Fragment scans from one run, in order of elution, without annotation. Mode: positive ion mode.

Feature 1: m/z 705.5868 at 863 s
Mass,Abund
705.5864,100.0
125.0168,15.4
297.0294,15.4
504.3229,15.1
526.7595,15.1
469.3115,14.8
691.2515,14.1
320.2394,13.5
571.1924,13.5
424.9035,13.2
644.8489,13.2
527.8926,12.9
573.8845,12.6
644.9902,12.3
702.4284,12.3
525.9487,12.0
465.1039,11.7
264.9828,11.4

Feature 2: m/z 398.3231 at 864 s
Mass,Abund
398.3253,100.0
304.2362,12.8
318.0219,10.9
340.2410,10.7
184.8680,10.3
284.1974,9.5
293.2056,9.5
345.9972,9.5
264.9312,8.4
330.8633,8.4
339.2585,8.0
318.8867,6.3
312.8904,5.5
352.2058,5.5
396.2869,5.1
282.9019,4.2
342.1148,4.0
357.8386,3.8

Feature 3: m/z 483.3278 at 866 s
Mass,Abund
104.1031,100.0
483.3315,67.1
464.3073,44.9
124.9938,36.9
299.2523,23.0
98.9856,15.8
300.2586,13.1
325.1154,12.0
374.1747,11.4
393.9722,11.2
328.8531,9.7
258.0969,9.1
469.3300,8.9
479.9342,8.9
465.2969,8.2
322.8458,8.0
403.9553,7.8
379.9596,7.4

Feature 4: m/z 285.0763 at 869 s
Mass,Abund
285.0794,100.0
125.0058,4.5
100.9913,4.2
133.9655,3.9
154.0456,3.9
257.0822,3.9
117.0546,3.8
258.0938,3.3
107.0161,3.0
119.1039,2.9
100.0075,2.9
89.0259,2.7
165.0677,2.6
180.0711,2.5
98.9953,2.1
103.9710,1.3
219.2732,0.9

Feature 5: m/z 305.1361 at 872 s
Mass,Abund
109.0294,100.0
238.9402,71.2
90.8967,68.2
159.1133,63.6
140.0491,62.1
113.0702,57.6
163.1038,57.6
91.0516,48.5
119.0877,48.5
124.1263,31.8
123.0650,22.7
93.0724,19.7
264.7190,12.1

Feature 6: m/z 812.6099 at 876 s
Mass,Abund
542.2977,100.0
520.3266,88.5
699.0207,58.6
721.5114,55.2
502.3150,50.6
691.4803,49.4
628.5222,47.1
332.9648,46.0
451.2861,43.7
524.0084,43.7
651.9070,43.7
543.2800,42.5
682.2120,40.2
578.2216,39.1
406.1925,37.9
770.3259,37.9
292.1898,36.8
553.4442,35.6

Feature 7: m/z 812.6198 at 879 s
Mass,Abund
543.3591,100.0
544.4453,85.7
484.2446,84.3
542.3313,82.9
104.0992,81.4
520.3129,80.0
670.1755,77.1
483.2456,70.0
503.3286,62.9
552.9825,62.9
629.5319,62.9
524.3222,60.0
322.9525,55.7
566.3066,54.3
506.9885,52.8
711.2007,52.8
757.1639,52.8
568.3420,51.4

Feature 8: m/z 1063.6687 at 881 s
Mass,Abund
1063.6627,100.0
104.1050,73.0
520.3387,70.3
544.3346,58.9
545.3355,17.2
521.3420,15.0
526.3307,8.6
502.3246,8.4
543.3234,6.0
522.3434,5.2
546.3514,4.7
483.2584,4.6
527.3306,4.0
105.1114,3.4
558.3327,3.0
337.2707,2.9
184.0774,2.8
542.3044,2.5

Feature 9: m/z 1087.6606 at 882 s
Mass,Abund
104.1057,100.0
544.3370,92.3
1087.6683,72.9
520.3314,46.1
545.3418,30.6
568.3331,21.1
526.3178,14.7
507.2517,11.4
550.3198,9.6
483.2455,9.4
521.3458,8.9
502.3163,8.3
542.3359,7.9
1085.6271,7.8
569.3550,7.2
522.3416,6.3
543.3467,5.4
508.2534,4.9

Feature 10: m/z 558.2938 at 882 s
Mass,Abund
520.3319,100.0
558.2927,78.2
499.2207,70.3
104.1017,69.7
125.0001,47.3
501.2065,44.2
278.0246,38.8
325.0555,37.6
330.0292,33.9
502.3126,32.1
488.8724,30.3
355.8928,28.5
112.0730,27.3
347.2662,27.3
533.5275,26.0
544.3420,26.0
486.8898,25.5
277.0571,24.9

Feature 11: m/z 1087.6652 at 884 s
Mass,Abund
544.3378,100.0
1087.6730,89.7
104.1115,73.5
483.2420,38.4
520.3356,38.0
545.3307,29.7
568.3291,23.9
566.3096,22.5
507.2576,21.6
522.3425,19.5
526.3387,12.9
502.3285,11.7
399.3172,10.1
582.3291,10.1
513.2673,9.9
398.2069,9.4
274.0786,9.2
490.1490,9.2

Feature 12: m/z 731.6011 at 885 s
Mass,Abund
731.6005,100.0
104.1013,18.9
308.1344,10.3
124.9911,10.1
238.7654,10.1
601.6453,10.1
371.2088,8.8
571.8138,8.6
99.0534,8.4
356.1833,8.4
618.1528,8.0
543.3436,7.8
683.3812,7.6
323.9868,7.4
330.0309,7.4
538.8325,7.4
641.4263,7.4
687.2878,7.4

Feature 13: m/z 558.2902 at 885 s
Mass,Abund
558.2833,100.0
112.0144,52.2
500.2190,46.9
277.0285,45.6
499.2394,27.2
122.0147,22.4
470.8350,21.9
104.0987,21.5
324.0472,21.1
256.1484,20.2
403.9223,19.7
481.7099,19.7
500.3519,18.0
376.8891,16.7
524.6240,16.7
404.8867,16.2
327.1082,15.8
108.0591,15.4

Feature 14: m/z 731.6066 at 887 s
Mass,Abund
731.6057,100.0
125.0009,41.2
104.0960,37.1
729.5757,34.4
397.2035,24.0
388.1717,23.1
370.8734,21.7
492.2182,20.8
591.5258,20.8
566.3326,19.5
594.4428,19.5
670.1971,19.5
540.3166,19.0
590.7802,18.6
309.2961,18.1
671.0398,17.2
271.1062,16.7
601.2429,16.7

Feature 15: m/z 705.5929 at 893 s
Mass,Abund
705.5893,100.0
532.9614,10.5
98.9836,10.1
184.0716,9.2
104.1088,8.8
124.9963,7.4
347.9633,7.4
414.9025,6.3
641.1863,6.3
666.2675,5.7
423.9738,5.3
382.0194,5.2
583.7698,5.2
621.8502,4.8
608.9836,4.7
543.3163,4.5
566.2938,4.5
312.1647,4.4

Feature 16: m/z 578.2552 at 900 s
Mass,Abund
322.0054,100.0
267.9986,55.1
283.9786,34.7
102.0986,31.6
104.1033,29.1
313.2574,28.1
155.0705,26.0
320.0069,26.0
461.2247,25.0
312.0363,24.5
506.2419,23.0
511.8587,21.9
103.0868,20.9
291.0373,20.9
553.1224,20.4
268.9260,19.4
491.2159,19.4
495.8433,18.9

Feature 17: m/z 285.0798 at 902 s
Mass,Abund
285.0763,100.0
128.0234,5.6
98.9889,5.3
118.0624,5.1
165.0567,3.9
89.0331,3.5
104.0400,3.0
143.0521,3.0
91.0464,2.8
181.0816,2.7
119.0681,2.4
231.9050,2.3
164.0277,2.3
123.9873,2.1
255.0699,1.8
257.1093,1.7
259.0794,1.6
282.9973,0.7

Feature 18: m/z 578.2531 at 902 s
Mass,Abund
322.0058,100.0
578.2581,25.9
268.0038,20.8
473.7552,20.1
292.2177,17.9
331.1416,17.5
394.8163,17.2
323.0089,16.4
522.1545,16.4
311.0081,16.1
553.9391,15.7
285.0691,15.0
346.0382,14.6
364.8996,14.2
401.8593,13.9
326.0055,13.5
508.8537,13.1
561.5927,13.1

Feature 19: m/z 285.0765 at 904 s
Mass,Abund
285.0733,100.0
105.0382,10.7
259.0765,7.8
258.0689,6.1
117.0555,5.7
257.0695,5.4
124.0065,4.8
138.9927,4.8
144.0517,4.7
118.0590,4.4
283.2729,4.1
122.9960,3.1
251.7842,1.6
105.9349,1.3
251.9710,0.8

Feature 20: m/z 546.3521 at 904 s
Mass,Abund
546.3499,100.0
124.9981,46.2
528.3482,36.5
98.9809,33.2
104.1017,31.4
544.3370,24.2
430.2650,23.8
511.7146,22.4
526.3080,22.4
485.2091,19.9
415.7728,15.9
401.9601,14.4
511.8687,14.1
91.0473,13.7
273.8297,13.7
271.0485,13.0
506.3553,13.0
324.9036,12.6

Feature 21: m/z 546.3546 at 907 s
Mass,Abund
104.1040,100.0
546.3519,99.6
544.3348,63.0
526.3011,30.6
528.3357,29.8
124.9939,28.9
501.1444,21.7
506.4714,21.7
397.8746,20.4
442.9766,20.0
368.9189,19.2
431.9766,19.2
486.9930,19.2
505.8340,18.7
302.1404,17.0
398.7815,17.0
132.0712,16.6
484.1446,14.9

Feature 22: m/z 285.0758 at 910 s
Mass,Abund
285.0774,100.0
105.0285,10.6
106.0634,7.1
222.1414,6.6
193.0855,4.9
143.0557,4.7
98.9935,4.1
139.0358,3.8
255.0521,3.6
155.1884,3.5
267.2122,3.2
258.0445,2.6
254.7406,1.6
257.8038,0.9

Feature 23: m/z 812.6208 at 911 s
Mass,Abund
812.6271,100.0
110.0619,32.4
800.5794,30.1
441.1862,27.3
86.0910,26.7
378.8106,26.1
445.2509,26.1
535.3212,26.1
98.9784,24.4
690.5103,24.4
499.1824,21.0
676.8894,21.0
456.0356,20.5
429.3818,19.3
721.2429,19.3
283.9940,18.2
313.2572,18.2
335.9311,18.2

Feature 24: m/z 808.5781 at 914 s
Mass,Abund
518.3259,100.0
808.5683,98.3
344.6804,46.2
536.3155,43.7
496.4892,37.8
328.1002,37.0
679.8105,36.1
534.2955,33.6
459.2520,32.8
774.3802,32.8
382.9784,31.9
485.0771,31.9
503.3109,31.1
528.2012,31.1
553.2740,30.2
255.9996,29.4
442.0143,29.4
432.1572,28.6

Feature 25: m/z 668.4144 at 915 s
Mass,Abund
552.2560,100.0
554.2520,45.8
553.2623,43.8
632.4008,43.0
104.1075,41.5
570.2639,39.3
518.3224,38.4
572.2661,33.3
666.2252,29.6
284.0085,29.2
478.3262,29.2
504.3384,24.3
496.3336,21.7
668.4195,21.1
459.2329,19.5
282.0019,16.4
594.2546,15.1
502.3433,12.1

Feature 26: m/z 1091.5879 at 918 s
Mass,Abund
496.3362,100.0
497.3408,25.6
104.1041,25.0
1091.5962,21.3
478.3269,8.3
518.3138,7.5
498.3486,4.0
1055.5712,3.8
534.2814,3.3
479.3333,3.1
459.2358,2.8
992.6600,2.5

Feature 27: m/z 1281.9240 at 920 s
Mass,Abund
496.3366,100.0
786.5958,40.8
497.3427,31.2
1281.9288,26.7
787.5959,26.3
784.5809,21.8
104.1049,21.5
1279.9084,17.7
785.5812,11.4
498.3456,9.2
788.6041,8.8
478.3224,5.3
479.3361,4.8
510.3437,4.3
184.0768,4.2
518.3144,3.6
789.5977,2.2

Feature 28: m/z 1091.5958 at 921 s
Mass,Abund
496.3345,100.0
104.1040,32.6
497.3412,26.4
1091.5984,20.1
478.3195,6.0
518.3197,4.7
1055.5847,4.4
534.2864,3.3
519.3270,3.1
479.3230,2.8
498.3419,2.8
992.6675,2.6
419.2642,2.4
460.2431,2.2

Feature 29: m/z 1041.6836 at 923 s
Mass,Abund
1041.6832,100.0
496.3356,92.2
104.1063,75.1
546.3525,72.6
478.3210,20.1
497.3331,17.1
547.3669,15.7
105.1097,12.0
459.2583,11.4
529.3327,9.0
184.0773,8.7
518.3139,8.4
528.3459,8.0
313.2709,7.9
378.9831,7.1
479.3315,6.7
552.2462,6.6
808.5704,6.5

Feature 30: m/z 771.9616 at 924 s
Mass,Abund
496.3304,100.0
104.1037,53.9
497.3427,27.7
459.2381,8.5
478.3280,8.1
498.2939,5.2
709.0566,4.9
518.3109,4.7
494.2147,4.6
285.0155,4.5
105.1061,4.3
372.9578,4.3
768.5649,4.1
612.2860,4.0
298.9744,3.9
435.1391,3.9
635.2231,3.8
295.9825,3.8

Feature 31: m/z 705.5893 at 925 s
Mass,Abund
705.5862,100.0
104.1013,16.5
703.5326,15.4
98.9794,12.4
518.3220,9.3
412.2939,6.3
572.2720,5.8
626.2040,5.5
553.2318,5.4
521.7872,5.3
466.1317,5.1
184.0721,5.0
366.1237,5.0
427.0042,5.0
588.8984,5.0
568.3304,4.9
570.2569,4.9
535.2779,4.8

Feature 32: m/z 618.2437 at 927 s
Mass,Abund
618.2426,100.0
104.1035,29.8
519.3236,8.7
94.9723,7.5
292.0606,7.5
518.3356,7.5
317.9104,7.3
556.8973,7.2
278.9728,6.9
538.3217,6.9
557.1747,6.4
518.4633,6.1
516.3029,6.0
387.3637,5.8
385.0697,5.7
486.7914,5.5
124.9949,5.2
587.2676,5.2

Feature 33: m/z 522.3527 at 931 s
Mass,Abund
522.3467,100.0
124.9946,52.1
104.1047,31.7
184.0746,11.5
143.0049,7.5
504.3530,6.2
460.2494,6.1
520.3615,5.8
461.2789,4.7
284.0083,4.5
393.2803,4.5
315.9900,4.4
361.2506,4.4
98.9852,3.9
462.2564,3.8
438.7739,3.7
367.9510,3.6
87.0902,3.4

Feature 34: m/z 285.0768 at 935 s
Mass,Abund
285.0772,100.0
91.0525,5.3
117.0569,4.8
108.9826,4.2
154.0569,4.0
257.0859,3.6
104.0397,3.5
90.0424,3.4
110.9918,3.4
127.0545,3.1
105.0239,3.0
118.0803,2.9
116.0043,2.7
92.0423,2.1
126.0139,2.1
256.0676,1.9
220.2435,1.6
107.0804,1.3

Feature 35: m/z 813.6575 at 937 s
Mass,Abund
813.6599,100.0
135.1165,37.9
98.9809,29.2
125.0009,28.6
96.0849,26.1
377.0032,24.2
313.9310,22.4
602.5292,21.1
753.0989,21.1
374.0323,20.5
297.0974,19.9
718.8376,19.9
411.9505,19.3
493.7392,19.3
502.3270,19.3
375.3178,18.6
474.1398,18.6
485.2811,18.0

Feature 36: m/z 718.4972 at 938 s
Mass,Abund
718.5019,100.0
716.4973,96.1
125.0063,11.4
123.1142,9.2
576.8039,8.4
544.3322,8.2
419.0493,7.7
529.8662,7.5
532.3364,7.5
293.9574,7.3
571.7036,7.1
629.9551,6.9
676.7235,6.9
512.9235,6.7
685.2419,6.7
543.8157,6.5
688.0849,6.5
412.8597,6.4

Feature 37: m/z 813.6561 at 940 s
Mass,Abund
504.3117,100.0
542.8961,85.4
357.8649,83.3
388.2800,77.1
110.0982,72.9
630.5322,72.9
443.2331,70.8
293.9752,68.7
775.7816,68.7
702.2333,64.6
750.4934,62.5
467.0327,60.4
503.8502,60.4
801.2948,60.4
544.3409,58.3
812.1537,58.3
697.3860,56.2
507.3823,54.2

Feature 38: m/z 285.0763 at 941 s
Mass,Abund
285.0772,100.0
118.0636,9.8
258.0862,4.6
44.9165,3.9
107.0831,3.9
257.1123,3.9
104.0473,3.2
259.0866,3.2
138.0118,3.1
126.9952,3.1
172.0644,2.4
125.0078,2.2
48.0191,1.3
118.9985,1.3
119.0696,0.8
117.0545,0.6

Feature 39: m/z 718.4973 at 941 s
Mass,Abund
718.4884,100.0
716.4785,37.9
124.9931,19.2
184.0706,8.2
338.2805,6.7
98.9799,6.4
284.0209,5.6
602.9913,5.6
519.8461,5.4
657.1915,5.0
405.8841,4.8
516.0184,4.8
591.9768,4.8
497.1706,4.7
647.1688,4.7
618.9194,4.6
501.9553,4.4
520.0328,4.4

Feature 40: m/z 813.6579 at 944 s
Mass,Abund
544.3160,100.0
333.9368,63.1
124.9971,60.7
502.3369,58.3
584.2612,48.8
98.9803,47.6
656.3969,47.6
801.6183,47.6
508.8796,46.4
796.6263,45.2
137.1345,42.8
631.5497,42.8
184.0798,41.7
290.9640,41.7
370.0958,41.7
501.8800,41.7
329.9544,39.3
486.2765,39.3

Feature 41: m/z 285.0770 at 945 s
Mass,Abund
285.0797,100.0
257.0785,6.3
258.0794,5.5
269.0408,4.3
91.0501,4.1
118.0589,4.1
103.0507,3.7
125.0136,3.6
143.0646,3.6
148.0725,3.4
127.0042,3.3
241.0047,2.7
194.0906,2.5
102.8723,2.0

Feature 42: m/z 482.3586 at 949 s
Mass,Abund
482.3564,100.0
104.1046,39.3
480.3420,21.3
124.9980,6.5
105.1093,4.6
339.2869,3.0
98.9790,2.2
274.8298,1.3
108.0741,1.2
341.2644,1.2
184.0679,1.1
109.0977,1.0
479.7689,1.0
266.9910,0.9
445.3616,0.9
125.9989,0.8
423.3000,0.8

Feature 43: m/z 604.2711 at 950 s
Mass,Abund
322.0054,100.0
335.9914,39.1
564.7702,33.8
586.2546,33.8
468.2053,32.3
370.8986,31.6
472.1397,28.6
522.3629,27.8
524.8528,27.1
544.3424,27.1
301.1482,26.3
513.2326,26.3
587.2612,26.3
525.3107,25.6
557.2100,24.8
525.5210,23.3
464.3623,21.8
491.9343,21.8

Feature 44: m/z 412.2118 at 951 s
Mass,Abund
124.9952,100.0
194.8615,78.5
330.8526,66.1
143.0067,56.9
104.1131,55.4
394.2006,36.9
305.0131,33.9
350.6869,24.6

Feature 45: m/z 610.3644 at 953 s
Mass,Abund
610.3681,100.0
124.9957,14.2
306.1673,8.2
309.1081,7.2
162.9485,6.8
371.2265,6.2
504.5230,6.0
482.3356,5.9
512.7867,5.7
104.0820,5.6
471.8913,5.5
479.9027,4.9
306.9580,4.8
233.9552,4.5
268.0027,4.5
384.9619,4.5
399.1086,4.5
446.3240,4.4

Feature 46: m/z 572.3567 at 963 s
Mass,Abund
104.1034,100.0
124.9946,43.7
554.3582,24.9
570.3397,13.7
98.9801,11.8
373.9134,11.8
105.1019,10.6
387.8308,10.6
487.9776,10.1
285.0611,9.8
233.9364,9.6
451.9561,9.6
430.8791,9.4
510.9658,9.1
540.4319,8.9
489.3426,8.4
297.1900,8.2
530.7113,8.2

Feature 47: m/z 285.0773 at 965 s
Mass,Abund
285.0758,100.0
257.0805,11.7
138.0037,5.5
114.0067,4.1
117.0541,3.7
119.0813,3.7
166.0871,3.2
144.0693,2.9
266.2461,2.8
113.0102,2.8
141.0629,2.6
193.0798,1.8
259.9844,1.6
104.0606,1.4

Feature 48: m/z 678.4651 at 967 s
Mass,Abund
678.4684,100.0
676.4516,38.3
545.3135,12.0
184.0648,11.7
602.5391,7.0
488.5309,6.4
428.8890,5.5
340.3492,5.0
564.2388,4.9
199.0071,4.8
642.4010,4.8
287.0921,4.6
583.8303,4.6
617.3085,4.6
98.9773,4.4
579.1816,4.4
637.0565,4.4
311.8709,4.3

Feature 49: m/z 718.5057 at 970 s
Mass,Abund
716.4979,100.0
86.9239,24.8
108.0774,16.4
124.9975,16.4
514.8046,15.8
582.0623,15.5
353.2032,15.2
452.2609,14.8
699.7835,14.8
184.0762,13.5
363.0222,13.2
566.2014,12.9
595.3206,12.6
327.1084,12.3
496.3839,11.9
562.8908,11.6
585.9587,11.6
301.0705,11.3

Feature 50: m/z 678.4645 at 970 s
Mass,Abund
678.4681,100.0
676.4600,46.9
124.9995,16.4
676.6599,9.3
104.1006,7.1
125.9962,5.8
660.0376,5.4
395.9693,5.2
502.1371,4.6
572.3224,4.6
204.0452,4.5
634.4106,4.5
658.4491,4.4
514.9687,4.3
315.0285,4.2
521.9449,4.2
626.8924,3.9
389.2716,3.8

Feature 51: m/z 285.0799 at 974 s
Mass,Abund
119.0673,100.0
113.9588,59.8
108.0486,48.6
271.0271,45.8
125.0213,44.9
193.0881,43.0
89.0282,27.1
103.0645,22.4
117.0565,22.4
143.9843,19.6
128.9390,18.7
257.1327,7.5

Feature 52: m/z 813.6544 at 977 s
Mass,Abund
530.3500,100.0
504.3359,98.1
118.9733,94.3
626.3651,92.5
702.2469,86.8
124.9846,84.9
447.2742,79.2
796.6227,77.4
721.8276,75.5
105.1208,66.0
758.5427,64.2
309.2309,62.3
810.0165,58.5
484.2646,54.7
758.7063,54.7
679.3450,52.8
806.3139,50.9
506.3763,49.1

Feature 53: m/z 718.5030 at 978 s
Mass,Abund
716.4756,100.0
125.0015,17.6
716.6520,13.6
685.1744,13.4
578.5042,12.7
310.1281,12.4
631.7935,12.4
269.1685,11.3
628.5744,10.8
668.9193,10.8
504.1476,10.6
657.6766,10.6
570.3395,10.1
634.1487,10.1
392.3673,9.6
333.1485,8.9
541.9121,8.9
184.0735,8.4

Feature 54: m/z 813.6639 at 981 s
Mass,Abund
813.6617,100.0
504.3291,37.3
124.9927,24.7
546.8564,19.8
260.0158,19.0
334.9538,18.2
801.5282,17.4
256.0163,16.2
319.2056,15.8
749.3397,15.8
86.0898,14.6
288.2341,14.6
185.0778,14.2
670.9996,14.2
426.3684,13.8
651.6735,13.0
628.6268,12.5
657.6233,12.1

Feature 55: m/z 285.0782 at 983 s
Mass,Abund
285.0764,100.0
91.0542,4.1
255.0896,4.1
144.0707,4.0
105.0298,3.8
257.0718,3.6
117.0613,3.5
116.0466,3.0
140.0326,2.6
249.1715,2.6
259.1235,2.3
267.0818,1.9
154.0939,1.8
118.0680,1.6

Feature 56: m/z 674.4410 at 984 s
Mass,Abund
674.4345,100.0
125.0307,14.7
288.9269,13.9
313.2613,12.2
427.9883,10.9
412.2397,10.4
95.0769,9.9
284.9894,9.9
561.0240,9.9
535.4132,9.7
617.8747,9.7
386.0952,9.5
671.2792,9.2
499.1895,9.0
553.7606,8.7
426.7640,8.2
402.8523,8.0
559.4308,7.7

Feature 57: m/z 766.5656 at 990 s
Mass,Abund
766.5667,100.0
184.0665,14.6
623.6985,10.1
98.9779,9.6
734.8834,9.6
280.0084,8.4
342.8609,7.4
584.4318,7.4
627.5211,7.4
694.4954,7.0
393.1056,6.8
742.5373,6.6
491.2191,6.4
750.5017,6.4
594.4002,6.2
625.5724,6.2
734.3149,6.2
749.4960,6.2

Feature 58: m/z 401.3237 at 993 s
Mass,Abund
277.2246,100.0
278.2205,67.9
295.2296,53.5
269.0787,34.0
311.2885,32.1
107.0814,28.3
117.9503,25.1
193.7739,25.1
91.0506,24.5
312.9965,23.3
314.0050,23.3
319.2184,21.4
346.0498,21.4
118.9675,20.8
273.0620,20.8
304.0116,16.4
378.9597,14.5
358.1247,13.2

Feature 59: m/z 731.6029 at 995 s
Mass,Abund
731.5952,100.0
184.0699,9.0
729.5690,6.5
591.4988,5.6
388.1705,3.9
675.7192,3.7
698.4222,3.7
699.4480,3.6
533.1475,3.6
125.0114,3.5
319.9576,3.5
626.4258,3.5
490.2953,3.4
714.3698,3.4
104.0982,3.3
367.9916,3.1
643.6530,3.0
669.2292,2.9

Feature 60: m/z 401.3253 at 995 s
Mass,Abund
295.2154,100.0
277.2050,74.4
95.0427,42.1
296.2201,40.8
113.0603,30.3
289.8711,30.3
274.9924,28.3
275.0740,28.3
342.0130,23.7
324.1630,23.0
365.2911,21.1
278.2093,15.8
342.2541,15.8
356.0074,15.1
349.9344,13.8
156.0751,13.2
277.9837,10.5
279.2145,10.5

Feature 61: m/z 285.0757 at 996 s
Mass,Abund
285.0767,100.0
119.0662,8.3
126.0098,3.8
125.0069,3.7
144.0505,3.1
104.1002,2.7
257.0825,2.6
239.1339,2.1
172.1068,2.0
116.0342,2.0
115.9576,1.7
84.9484,1.5
153.9208,1.3
141.0101,0.8
154.1449,0.8
256.7906,0.7

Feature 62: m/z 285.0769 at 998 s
Mass,Abund
285.0784,100.0
118.0759,4.6
258.1028,4.4
175.1922,3.6
240.0916,3.4
147.0641,3.3
154.0507,3.2
98.9923,3.1
257.1263,2.6
122.9958,2.4
95.0189,1.8
91.0434,0.9
144.0405,0.9
124.9999,0.8
256.0315,0.5

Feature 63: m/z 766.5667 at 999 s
Mass,Abund
669.3121,100.0
301.1215,89.1
430.0701,87.3
628.5598,87.3
586.8187,81.8
284.0060,80.0
321.1325,80.0
720.0645,78.2
317.0795,76.4
747.0123,76.4
749.4964,76.4
266.1599,74.6
414.9369,74.6
402.9572,72.7
291.2293,69.1
567.2301,63.7
514.7842,61.8
591.2924,60.0

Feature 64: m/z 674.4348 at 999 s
Mass,Abund
674.4359,100.0
184.0572,13.5
600.8358,12.2
98.9782,11.4
125.0678,10.5
401.0357,9.9
169.0486,9.7
124.9977,9.3
345.9971,9.3
535.7845,9.1
332.9009,8.2
479.6883,7.6
531.1977,7.6
605.7045,7.6
464.2821,7.2
484.8307,7.2
637.7248,7.2
366.7862,6.9

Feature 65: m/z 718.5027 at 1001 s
Mass,Abund
718.4926,100.0
716.4779,42.9
124.9977,11.8
104.1021,5.3
102.0923,5.1
482.3169,4.9
131.0672,4.7
650.0729,4.3
184.0599,4.2
98.9793,4.1
437.3253,4.0
310.9343,3.7
397.1448,3.3
565.8621,3.3
556.5303,3.2
355.8389,3.1
462.7412,3.1
616.2426,3.1

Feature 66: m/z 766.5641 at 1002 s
Mass,Abund
766.5627,100.0
104.1013,10.8
753.5805,8.7
504.3241,7.4
625.4998,6.6
706.5188,6.6
702.0062,6.1
381.1420,5.9
626.4626,5.9
423.9983,5.5
455.0589,5.5
105.9335,5.4
134.0836,5.4
387.1580,5.2
398.1567,5.2
764.4917,5.2
608.8577,5.1
291.2264,5.0

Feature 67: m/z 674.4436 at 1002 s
Mass,Abund
674.4351,100.0
104.1016,16.0
184.1104,13.7
124.9966,9.5
498.1591,8.5
546.0678,7.7
428.0076,7.6
506.7564,7.6
533.0296,7.6
98.9766,7.4
464.2739,7.2
592.9053,6.9
423.9053,6.7
611.0771,6.7
126.0015,6.3
415.1237,6.2
430.0800,6.2
138.8376,5.6

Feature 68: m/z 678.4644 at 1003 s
Mass,Abund
678.4687,100.0
676.4534,40.2
124.9950,8.7
341.3019,4.2
98.9798,3.9
661.4418,3.7
291.2121,3.6
542.2692,3.6
675.4508,3.6
308.2898,3.4
419.1396,3.4
328.8818,3.2
424.8622,3.0
451.4160,2.9
641.9391,2.9
664.4745,2.9
670.9170,2.9
473.2546,2.8

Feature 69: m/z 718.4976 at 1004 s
Mass,Abund
718.4957,100.0
716.4794,45.1
184.0722,8.9
125.9981,6.3
104.1060,5.3
595.8350,4.2
348.1718,4.1
579.3783,4.1
699.1422,3.9
368.0256,3.8
577.4960,3.8
402.9641,3.7
457.9445,3.7
680.6532,3.7
378.8870,3.6
495.9148,3.5
363.9977,3.4
502.3029,3.4

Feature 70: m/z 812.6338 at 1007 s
Mass,Abund
812.6400,100.0
184.0739,70.4
124.9957,31.6
147.0044,14.5
104.0999,13.7
503.3206,13.7
603.5778,12.8
628.5149,12.8
506.4550,11.7
781.5061,11.7
107.0824,11.1
502.3729,11.1
396.0030,10.3
679.2772,10.3
776.4040,10.0
119.0908,9.4
613.2309,9.4
757.5016,9.4

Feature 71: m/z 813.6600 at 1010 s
Mass,Abund
184.0746,100.0
503.3199,56.3
461.2617,55.2
124.9946,52.9
272.7688,49.4
412.9600,46.0
401.2105,43.7
524.2849,43.7
542.2524,43.7
287.0914,42.5
787.2081,41.4
264.2585,39.1
546.3343,34.5
524.3786,33.3
658.6838,33.3
683.2393,33.3
780.3776,33.3
603.5171,29.9

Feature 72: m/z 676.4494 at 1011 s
Mass,Abund
676.4504,100.0
674.4390,27.7
595.3218,7.9
184.0712,7.0
282.2742,5.0
86.1074,4.9
341.2503,4.5
661.1710,4.4
546.3499,4.3
374.0478,4.0
421.1854,4.0
596.6728,3.9
303.8340,3.8
502.3079,3.8
560.4044,3.8
309.1798,3.7
589.0739,3.6
518.2059,3.5

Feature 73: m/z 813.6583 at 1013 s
Mass,Abund
184.0733,100.0
104.1294,44.8
660.1267,42.4
99.0356,40.0
467.1706,40.0
326.0222,36.8
756.6954,36.8
605.5381,36.0
798.4055,34.4
125.0924,33.6
285.2183,32.8
342.2976,32.8
423.2924,32.0
601.4763,32.0
502.3325,30.4
688.6480,29.6
787.8463,28.8
98.9777,28.0

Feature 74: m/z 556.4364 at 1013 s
Mass,Abund
371.2339,100.0
324.0620,35.7
368.0589,33.4
372.2371,29.8
415.2685,23.2
276.2038,21.7
112.0224,21.3
278.0278,21.3
396.0583,21.0
284.9955,18.4
283.1784,18.0
311.2935,17.3
556.4395,17.3
356.2764,16.9
398.0323,16.2
493.2985,15.8
327.2298,15.4
265.0160,14.7

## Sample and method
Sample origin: Homo sapiens
Acquired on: micrOTOF-Q II
Extract: acetonitrile-methanol (1:1)
Method: reverse phase C18, ESI positive, micrOTOF-Q II
Clinical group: COVID-19 (SARS-CoV-2), hospitalized
Material: blood
Study: Randomized clinical trial for the treatment of moderate to severe cases of the disease caused by the new coronavirus-2019 with chloroquine and placebo versus chloroquine and colchicine
Tags: SARS-CoV-2, Covid-19, chloroquine, colchicine, CoronaMassKB
Repository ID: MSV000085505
